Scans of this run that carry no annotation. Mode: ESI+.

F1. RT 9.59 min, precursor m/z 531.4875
90.976	3
101.072	1
123.079	1
147.014	1
148.009	1
158.966	1
184.893	1
185.887	1
226.952	17
227.953	1
231.093	1
232.007	1
285.354	1
294.937	1
299.117	1
334.385	1
337.961	1
357.881	1
369.935	1
460.944	1
461.857	1
463.185	1
463.758	1
512.392	1
513.203	1
529.339	1
529.524	1
531.487	100

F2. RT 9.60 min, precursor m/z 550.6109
83.090	8
87.049	8
90.978	10
91.983	9
125.065	11
140.066	9
191.108	8
216.923	16
226.956	22
238.909	8
263.962	9
286.990	8
293.131	8
298.350	100
299.355	22
325.209	9
347.010	13
433.927	9
508.436	9
510.129	12
512.972	10
530.329	12
547.336	10
547.368	14
547.414	11
548.340	12
548.448	8
548.532	12

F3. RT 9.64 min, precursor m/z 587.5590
80.948	37
158.968	20
190.900	20
191.017	19
197.009	19
213.054	21
216.927	21
218.939	22
223.094	20
226.949	68
232.923	19
251.207	21
264.271	100
294.935	23
295.902	32
300.936	21
323.858	21
352.901	51
353.150	22
407.998	23
418.052	20
487.302	23
548.031	21
555.860	22
570.523	30
571.461	21
571.539	29
585.877	30

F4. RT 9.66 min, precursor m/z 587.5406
80.949	24
81.029	24
82.947	27
147.117	62
158.959	22
169.052	26
211.087	31
216.927	51
226.952	53
243.925	24
255.925	29
260.964	27
262.083	42
264.269	100
265.274	23
282.276	26
289.902	26
315.019	28
351.031	30
352.913	54
358.958	24
420.062	24
521.980	33
533.677	31
546.004	24
570.735	27
584.360	23
584.716	28

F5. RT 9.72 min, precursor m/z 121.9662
83.061	8
121.967	100

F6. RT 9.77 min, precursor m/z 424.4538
80.947	4
89.062	3
90.977	23
113.889	3
139.112	3
167.069	3
177.160	3
187.863	3
190.873	3
205.086	3
208.909	4
220.002	3
233.030	4
256.952	3
258.885	3
287.103	3
297.000	4
310.836	3
312.082	3
337.143	3
340.967	3
357.026	2
363.152	4
365.183	3
406.411	3
422.226	5
422.380	3
424.450	100

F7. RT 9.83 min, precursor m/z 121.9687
121.967	100
122.062	7
122.093	18

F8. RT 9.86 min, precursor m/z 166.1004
82.026	3
83.059	3
84.042	7
99.052	2
107.067	4
108.044	2
122.074	3
124.088	92
125.075	4
126.064	4
132.090	3
148.087	5
166.098	100

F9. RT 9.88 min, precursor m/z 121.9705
107.062	14
121.967	100

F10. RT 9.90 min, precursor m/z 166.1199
81.045	5
83.063	3
84.045	3
107.090	4
120.980	3
124.087	100
125.073	12
125.090	14
139.074	4
148.083	4
150.063	3
150.116	4

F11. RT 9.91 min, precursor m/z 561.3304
90.978	7
128.110	8
158.946	10
159.976	10
195.002	8
226.948	6
239.118	8
241.106	11
252.879	14
269.021	12
269.896	7
310.310	15
315.766	9
335.350	8
349.266	7
362.949	6
427.320	7
431.372	8
457.279	7
515.315	8
517.324	6
518.990	7
521.007	6
536.368	9
559.382	72
559.512	91
559.687	12
561.327	100

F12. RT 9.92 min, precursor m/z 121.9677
82.058	12
121.966	100

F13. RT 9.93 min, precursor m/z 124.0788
83.060	100
107.060	41
115.964	41
119.869	28

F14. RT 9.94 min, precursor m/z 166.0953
83.061	5
85.038	4
95.061	5
95.088	3
96.081	5
107.060	5
121.078	4
124.088	100
125.089	11
125.857	3
138.101	5
148.087	4
149.088	12
149.112	4
150.062	6
166.099	91

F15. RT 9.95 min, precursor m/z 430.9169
90.978	16
101.072	5
158.962	30
168.032	4
170.021	5
184.884	5
192.076	6
197.151	5
226.952	100
237.124	7
240.972	4
265.266	6
292.921	6
295.015	4
295.139	4
298.107	6
311.302	4
321.257	4
341.322	5
360.163	4
361.036	4
364.314	4
415.259	6
428.305	17
428.941	4
429.277	12
429.311	8
429.343	4

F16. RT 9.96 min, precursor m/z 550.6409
80.949	8
90.976	24
99.044	9
115.954	8
120.991	8
158.968	7
170.039	8
195.974	7
200.124	8
216.927	12
217.088	9
226.960	18
243.940	12
244.901	9
257.006	9
297.898	9
298.349	100
299.352	9
317.807	8
368.050	9
377.318	9
434.971	8
505.169	9
509.360	8
521.443	7
547.189	8
547.522	10
548.606	8

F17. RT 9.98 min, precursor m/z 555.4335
146.998	14
179.070	10
216.919	23
226.956	34
254.988	11
255.152	10
266.285	22
273.183	19
278.280	11
295.894	16
299.359	10
300.356	14
301.210	19
324.936	10
327.153	20
327.230	63
352.900	18
406.222	10
415.123	10
420.778	9
439.872	11
440.994	12
501.318	9
550.639	16
551.621	14
552.635	100
553.349	38
553.853	16

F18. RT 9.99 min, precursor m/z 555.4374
148.934	4
158.968	9
175.031	4
239.149	5
258.896	5
273.179	31
274.193	8
278.290	5
299.151	6
299.193	4
301.376	6
309.161	5
318.948	5
320.968	6
323.158	9
327.229	58
328.228	11
329.201	6
362.046	6
461.106	5
551.624	8
552.575	6
552.636	51
553.347	18
553.641	11
553.789	5
553.843	15
555.439	100

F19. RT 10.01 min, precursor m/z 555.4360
89.062	7
120.985	5
158.965	9
195.951	5
201.115	6
226.949	6
257.114	5
273.177	13
291.197	5
299.199	6
301.206	8
324.046	5
326.210	6
327.225	39
328.232	12
331.247	5
352.798	10
387.241	8
390.923	5
408.385	5
551.636	6
551.685	5
552.578	6
552.636	37
552.687	5
553.342	32
553.639	10
555.440	100

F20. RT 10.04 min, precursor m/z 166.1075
83.062	6
84.058	3
85.037	3
107.069	3
120.080	3
124.088	100
124.120	3
125.084	7
125.972	3
148.092	3
149.070	5

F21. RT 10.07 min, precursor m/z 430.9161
90.957	9
90.979	33
134.062	4
158.965	28
169.091	6
189.047	6
226.890	6
226.952	100
229.083	5
235.964	8
257.119	4
271.100	5
283.117	10
291.117	4
294.941	8
294.974	6
325.159	4
360.977	5
384.068	5
385.955	4
386.975	4
414.961	4
428.307	16
429.228	5
429.285	31
429.328	12
429.371	6

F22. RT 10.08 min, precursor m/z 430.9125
90.980	12
133.971	4
156.995	4
158.964	26
163.000	3
184.895	4
216.000	3
223.098	4
226.907	3
226.952	100
227.957	3
294.943	4
299.120	4
315.208	4
318.851	4
331.989	3
362.923	3
362.957	3
363.199	4
365.128	4
375.285	4
383.857	5
389.006	3
428.309	4
428.408	3
429.206	3
429.287	20
429.318	7

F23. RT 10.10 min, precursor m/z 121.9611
80.052	100

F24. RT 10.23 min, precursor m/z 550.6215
87.044	13
90.977	28
124.086	16
182.120	15
200.128	19
216.925	46
226.948	19
231.062	15
279.125	15
281.258	18
296.334	49
298.307	13
298.351	100
305.140	21
321.145	16
322.978	21
343.902	13
346.242	14
347.057	19
419.032	22
422.988	16
433.001	16
482.999	18
517.483	24
541.270	16
546.181	16
547.385	19
548.363	21

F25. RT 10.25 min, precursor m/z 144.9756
85.041	1
86.043	1
97.870	2
104.046	1
104.944	1
117.986	1
119.065	1
121.967	100
123.929	1
123.968	5
131.963	16
133.960	2

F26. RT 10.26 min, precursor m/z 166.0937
83.054	4
84.066	3
84.081	4
89.062	3
122.067	4
124.087	100
124.114	2
125.073	15
126.086	3
150.074	3

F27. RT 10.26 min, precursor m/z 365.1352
90.978	65
158.939	5
158.964	26
162.981	6
173.079	7
184.892	7
226.951	100
232.050	5
239.235	8
252.869	5
267.051	5
275.165	6
280.020	9
298.862	7
363.151	10
363.170	15
363.255	7
365.137	92

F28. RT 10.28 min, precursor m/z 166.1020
84.046	3
85.048	4
105.037	3
109.075	4
124.088	61
125.087	9
137.105	4
138.102	3
148.088	3
149.096	4
166.098	100

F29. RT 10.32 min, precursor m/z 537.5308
135.082	10
158.951	8
172.997	13
200.948	12
237.114	7
252.128	10
256.046	9
257.915	11
280.798	8
281.295	24
282.282	100
282.328	9
283.282	17
294.293	8
299.303	11
333.017	8
334.964	10
335.048	10
336.932	12
345.235	7
361.016	12
369.008	7
399.975	15
404.909	8
470.363	17
492.935	8
535.420	8
537.538	73

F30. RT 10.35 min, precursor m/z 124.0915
82.063	1
107.062	2
124.088	100

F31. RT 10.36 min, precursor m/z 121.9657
121.078	8
121.095	12
121.967	100
122.067	11
122.096	34

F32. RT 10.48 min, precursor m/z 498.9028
90.977	38
91.111	7
126.022	7
147.001	8
158.964	19
163.000	6
168.080	10
186.876	8
226.953	100
227.088	6
231.101	6
246.999	7
281.129	7
294.946	11
296.896	6
298.970	6
320.874	7
335.790	7
339.007	6
362.929	34
375.816	7
435.264	7
453.244	6
495.965	6
496.336	7
496.824	10
497.278	10
497.350	8

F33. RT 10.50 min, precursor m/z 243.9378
85.109	9
106.951	8
107.966	15
115.967	7
146.096	5
175.931	5
202.151	7
205.107	11
233.897	6
242.192	5
242.285	100

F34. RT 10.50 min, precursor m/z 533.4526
82.945	7
88.893	7
90.977	39
91.964	7
131.013	10
158.965	41
226.955	100
227.956	13
229.234	8
282.282	39
299.305	7
329.148	7
331.113	8
337.955	7
369.005	8
398.982	8
460.158	9
467.908	7
493.018	8
530.344	10
530.479	8
530.842	23
531.307	23
531.347	19
531.373	21
531.440	10
531.505	12
533.449	95

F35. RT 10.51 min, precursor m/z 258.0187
87.976	32
90.976	100
105.006	13
122.986	7
145.030	6
147.018	12
148.014	14
149.008	5
172.091	8
186.101	5
190.962	11
191.018	5
213.013	7
215.993	5

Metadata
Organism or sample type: Homo sapiens
MS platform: impact
Clinical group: healthy
Method: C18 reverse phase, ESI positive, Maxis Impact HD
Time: day 24
Material: feces
Extract: ethanol-water (9:1)
Data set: Malawi Legume Study
Keywords: Stool, metabolomics
Repository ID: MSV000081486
